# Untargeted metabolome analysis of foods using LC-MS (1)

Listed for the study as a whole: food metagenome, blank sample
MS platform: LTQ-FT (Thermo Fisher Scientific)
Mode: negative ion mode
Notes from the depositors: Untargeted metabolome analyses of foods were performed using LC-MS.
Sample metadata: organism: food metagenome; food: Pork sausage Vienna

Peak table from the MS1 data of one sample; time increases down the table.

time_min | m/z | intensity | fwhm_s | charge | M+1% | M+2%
11.56 | 775.122 | 2.6e4 | 19 | - | - | -
11.56 | 394.593 | 2.4e4 | 31 | - | - | -
11.56 | 893.037 | 2.4e4 | 10 | - | - | -
11.56 | 539.148 | 2.3e4 | 13 | - | - | -
11.59 | 750.995 | 3.1e4 | 84 | - | - | -
11.59 | 450.226 | 2.8e4 | 55 | - | - | -
11.59 | 747.872 | 2.4e4 | 27 | - | - | -
11.59 | 502.206 | 2.4e4 | 24 | - | - | -
11.59 | 451.073 | 2.2e4 | 53 | - | - | -
11.62 | 561.637 | 3.3e4 | 102 | - | - | -
11.62 | 611.609 | 3.2e4 | 78 | - | - | -
11.62 | 517.348 | 3.2e4 | 82 | - | - | -
11.62 | 957.184 | 3.0e4 | 8 | - | - | -
11.62 | 702.109 | 2.6e4 | 16 | - | - | -
11.62 | 517.596 | 2.6e4 | 53 | - | - | -
11.66 | 963.545 | 3.2e4 | 91 | - | - | -
11.66 | 519.966 | 2.9e4 | 78 | - | - | -
11.66 | 449.944 | 2.9e4 | 97 | - | - | -
11.66 | 292.072 | 2.6e4 | 16 | - | - | -
11.66 | 842.118 | 2.5e4 | 23 | - | - | -
11.66 | 539.536 | 1.4e4 | 29 | - | - | -
11.69 | 1205.362 | 3.3e4 | 20 | - | - | -
11.69 | 520.342 | 3.1e4 | 93 | - | - | -
11.69 | 281.088 | 3.0e4 | 21 | - | - | -
11.69 | 882.171 | 2.3e4 | 14 | - | - | -
11.69 | 673.200 | 2.2e4 | 14 | - | - | -
11.69 | 539.608 | 2.0e4 | 18 | - | - | -
11.69 | 263.077 | 1.8e4 | 12 | - | - | -
11.72 | 548.118 | 3.2e4 | 14 | - | - | -
11.72 | 195.051 | 2.4e4 | 10 | - | - | -
11.72 | 445.073 | 2.4e4 | 19 | - | - | -
11.74 | 480.815 | 3.3e4 | 83 | - | - | -
11.74 | 797.210 | 3.0e4 | 11 | - | - | -
11.74 | 1138.360 | 3.0e4 | 12 | - | - | -
11.74 | 972.219 | 2.6e4 | 8 | - | - | -
11.74 | 567.214 | 1.7e4 | 14 | - | - | -
11.74 | 999.316 | 1.3e4 | 7 | - | - | -
11.77 | 394.596 | 2.6e4 | 31 | - | - | -
11.77 | 904.209 | 2.4e4 | 12 | - | - | -
11.77 | 558.582 | 2.3e4 | 34 | - | - | -
11.77 | 379.075 | 1.9e4 | 27 | - | - | -
11.80 | 745.545 | 3.1e4 | 81 | - | - | -
11.80 | 146.046 | 2.9e4 | 10 | - | - | -
11.80 | 845.278 | 2.8e4 | 8 | - | - | -
11.80 | 868.233 | 2.8e4 | 8 | - | - | -
11.80 | 520.091 | 2.5e4 | 91 | - | - | -
11.80 | 451.074 | 2.1e4 | 9 | - | - | -
11.83 | 468.120 | 3.1e4 | 14 | - | - | -
11.83 | 789.217 | 2.9e4 | 7 | - | - | -
11.83 | 516.234 | 2.9e4 | 88 | - | - | -
11.83 | 670.713 | 2.8e4 | 43 | - | - | -
11.83 | 891.280 | 2.6e4 | 14 | - | - | -
11.83 | 448.541 | 2.2e4 | 79 | - | - | -
11.83 | 884.169 | 1.3e4 | 16 | - | - | -
11.86 | 960.970 | 3.4e4 | 83 | - | - | -
11.86 | 480.173 | 3.3e4 | 87 | - | - | -
11.86 | 749.430 | 3.2e4 | 87 | - | - | -
11.86 | 1001.214 | 3.2e4 | 11 | - | - | -
11.86 | 1381.048 | 3.1e4 | 16 | - | - | -
11.86 | 702.240 | 2.8e4 | 13 | - | - | -
11.86 | 559.889 | 2.6e4 | 97 | - | - | -
11.86 | 516.728 | 2.4e4 | 67 | - | - | -
11.86 | 1334.448 | 2.4e4 | 13 | - | - | -
11.86 | 489.205 | 1.6e4 | 9 | - | - | -
11.86 | 650.193 | 1.2e4 | 14 | - | - | -
11.89 | 1041.412 | 3.4e4 | 7 | - | - | -
11.89 | 901.161 | 3.2e4 | 9 | - | - | -
11.89 | 763.191 | 3.0e4 | 14 | - | - | -
11.89 | 497.045 | 3.0e4 | 14 | - | - | -
11.89 | 957.132 | 2.9e4 | 71 | - | - | -
11.89 | 564.281 | 2.5e4 | 82 | - | - | -
11.89 | 940.262 | 2.4e4 | 7 | - | - | -
11.89 | 1224.425 | 2.3e4 | 7 | - | - | -
11.92 | 1118.882 | 3.2e4 | 87 | - | - | -
11.92 | 520.216 | 3.1e4 | 95 | - | - | -
11.92 | 552.429 | 2.7e4 | 30 | - | - | -
11.92 | 719.234 | 2.3e4 | 7 | - | - | -
11.92 | 841.157 | 2.3e4 | 7 | - | - | -
11.92 | 377.066 | 1.3e4 | 18 | - | - | -
11.96 | 1065.322 | 2.3e4 | 13 | - | - | -
11.96 | 609.535 | 2.0e4 | 22 | - | - | -
11.96 | 723.671 | 1.9e4 | 19 | - | - | -
11.96 | 450.791 | 1.8e4 | 9 | - | - | -
11.98 | 394.607 | 3.2e4 | 23 | - | - | -
11.98 | 424.962 | 3.1e4 | 18 | - | - | -
11.98 | 752.567 | 2.0e4 | 14 | - | - | -
11.98 | 517.596 | 2.0e4 | 24 | - | - | -
11.98 | 377.100 | 1.7e4 | 16 | - | - | -
12.01 | 568.111 | 2.6e4 | 12 | - | - | -
12.01 | 165.040 | 1.3e4 | 13 | - | - | -
12.04 | 961.319 | 2.7e4 | 18 | - | - | -
12.04 | 421.035 | 2.5e4 | 16 | - | - | -
12.08 | 830.248 | 2.6e4 | 20 | - | - | -
12.08 | 672.204 | 2.4e4 | 28 | - | - | -
12.12 | 1121.498 | 3.0e4 | 9 | - | - | -
12.12 | 335.082 | 2.5e4 | 13 | - | - | -
12.12 | 1194.487 | 1.9e4 | 11 | - | - | -
12.12 | 166.039 | 1.6e4 | 19 | - | - | -
12.12 | 449.382 | 1.5e4 | 17 | - | - | -
12.16 | 919.363 | 3.2e4 | 14 | - | - | -
12.16 | 1141.484 | 3.1e4 | 9 | - | - | -
12.16 | 1014.456 | 3.1e4 | 9 | - | - | -
12.16 | 857.361 | 2.9e4 | 11 | - | - | -
12.16 | 1272.552 | 2.2e4 | 8 | - | - | -
12.16 | 1143.480 | 1.6e4 | 8 | - | - | -
12.20 | 291.067 | 3.2e4 | 16 | - | - | -
12.20 | 801.277 | 3.0e4 | 23 | - | - | -
12.20 | 748.275 | 3.0e4 | 12 | - | - | -
12.20 | 1050.432 | 2.6e4 | 8 | - | - | -
12.20 | 897.314 | 1.9e4 | 11 | - | - | -
12.20 | 639.208 | 1.8e4 | 18 | - | - | -
12.20 | 944.417 | 1.6e4 | 11 | - | - | -
12.20 | 543.170 | 1.5e4 | 12 | - | - | -
12.20 | 520.970 | 1.4e4 | 18 | - | - | -
12.20 | 690.492 | 1.1e4 | 12 | - | - | -
12.23 | 1221.463 | 2.3e4 | 12 | - | - | -
12.23 | 1280.583 | 2.1e4 | 11 | - | - | -
12.23 | 679.205 | 2.1e4 | 8 | - | - | -
12.23 | 813.346 | 2.0e4 | 13 | - | - | -
12.23 | 478.195 | 1.9e4 | 7 | - | - | -
12.23 | 355.067 | 1.8e4 | 12 | - | - | -
12.23 | 750.272 | 1.8e4 | 12 | - | - | -
12.23 | 712.303 | 1.5e4 | 7 | - | - | -
12.23 | 420.139 | 1.5e4 | 9 | - | - | -
12.26 | 486.137 | 2.1e4 | 16 | - | - | -
12.26 | 394.582 | 1.9e4 | 17 | - | - | -
12.26 | 633.180 | 1.8e4 | 11 | - | - | -
12.26 | 395.085 | 1.8e4 | 16 | - | - | -
12.26 | 758.299 | 1.7e4 | 8 | - | - | -
12.29 | 739.263 | 3.2e4 | 6 | - | - | -
12.29 | 1001.404 | 3.1e4 | 7 | - | - | -
12.29 | 1081.382 | 3.0e4 | 8 | - | - | -
12.29 | 613.793 | 2.5e4 | 10 | - | - | -
12.29 | 784.334 | 1.9e4 | 7 | - | - | -
12.29 | 789.157 | 1.8e4 | 14 | - | - | -
12.29 | 963.331 | 1.4e4 | 21 | - | - | -
12.29 | 494.164 | 1.4e4 | 5 | - | - | -
12.29 | 215.033 | 1.3e4 | 16 | - | - | -
12.29 | 967.349 | 1.0e4 | 8 | - | - | -
12.29 | 683.191 | 1.0e4 | 12 | - | - | -
12.31 | 477.146 | 2.3e4 | 20 | - | - | -
12.31 | 656.217 | 1.7e4 | 12 | - | - | -
12.31 | 522.196 | 1.7e4 | 6 | - | - | -
12.31 | 424.933 | 1.7e4 | 16 | - | - | -
12.31 | 775.240 | 1.6e4 | 8 | - | - | -
12.31 | 890.253 | 1.5e4 | 6 | - | - | -
12.31 | 539.606 | 1.3e4 | 23 | - | - | -
12.31 | 1012.325 | 1.3e4 | 10 | - | - | -
12.31 | 351.070 | 1.1e4 | 10 | - | - | -
12.31 | 687.235 | 7.6e3 | 6 | - | - | -
12.34 | 477.125 | 3.3e4 | 12 | - | - | -
12.34 | 706.171 | 3.2e4 | 12 | - | - | -
12.34 | 644.172 | 2.5e4 | 10 | - | - | -
12.34 | 1008.268 | 2.2e4 | 10 | - | - | -
12.34 | 877.200 | 2.1e4 | 9 | - | - | -
12.34 | 837.241 | 2.0e4 | 8 | - | - | -
12.34 | 954.942 | 1.2e4 | 17 | - | - | -
12.34 | 833.265 | 7.6e3 | 17 | - | - | -
12.36 | 509.093 | 2.8e4 | 16 | - | - | -
12.36 | 1030.288 | 2.5e4 | 10 | - | - | -
12.36 | 781.201 | 2.5e4 | 20 | - | - | -
12.36 | 1035.235 | 2.1e4 | 7 | - | - | -
12.36 | 499.131 | 2.1e4 | 17 | - | - | -
12.36 | 728.154 | 1.7e4 | 9 | - | - | -
12.36 | 797.223 | 1.7e4 | 13 | - | - | -
12.36 | 597.084 | 1.6e4 | 11 | - | - | -
12.36 | 628.114 | 1.6e4 | 22 | - | - | -
12.36 | 535.084 | 1.5e4 | 9 | - | - | -
12.36 | 1048.288 | 1.5e4 | 10 | - | - | -
12.36 | 977.241 | 1.4e4 | 9 | - | - | -
12.36 | 533.136 | 1.3e4 | 7 | - | - | -
12.36 | 917.219 | 1.3e4 | 7 | - | - | -
12.36 | 958.410 | 8.5e3 | 25 | - | - | -
12.39 | 665.145 | 3.4e4 | 18 | 1 | 67 | -
12.39 | 808.131 | 3.2e4 | 14 | - | - | -
12.39 | 813.076 | 1.6e4 | 9 | - | - | -
12.39 | 981.296 | 1.4e4 | 13 | - | - | -
12.39 | 1070.269 | 1.2e4 | 7 | - | - | -
12.39 | 846.170 | 1.1e4 | 9 | - | - | -
12.39 | 419.989 | 7.7e3 | 18 | - | - | -
12.42 | 526.119 | 3.2e4 | 11 | - | - | -
12.42 | 466.015 | 3.0e4 | 13 | - | - | -
12.42 | 1012.278 | 2.9e4 | 11 | 1 | 34 | -
12.42 | 406.012 | 2.1e4 | 13 | - | - | -
12.42 | 832.260 | 2.0e4 | 35 | - | - | -
12.42 | 908.185 | 1.8e4 | 8 | - | - | -
12.42 | 1057.219 | 1.8e4 | 11 | - | - | -
12.42 | 487.048 | 1.3e4 | 10 | - | - | -
12.42 | 347.053 | 1.1e4 | 9 | - | - | -
12.42 | 639.198 | 1.0e4 | 11 | - | - | -
12.42 | 563.991 | 9.4e3 | 10 | - | - | -
12.46 | 339.082 | 1.9e4 | 12 | - | - | -
12.46 | 644.154 | 1.2e4 | 13 | - | - | -
12.46 | 461.973 | 8.7e3 | 16 | - | - | -
12.46 | 943.255 | 8.3e3 | 15 | - | - | -
12.46 | 377.092 | 5.0e3 | 13 | - | - | -
12.46 | 661.093 | 5.0e3 | 10 | - | - | -
12.49 | 1043.308 | 1.8e4 | 28 | - | - | -
12.49 | 779.156 | 1.3e4 | 28 | - | - | -
12.49 | 537.063 | 1.1e4 | 22 | - | - | -
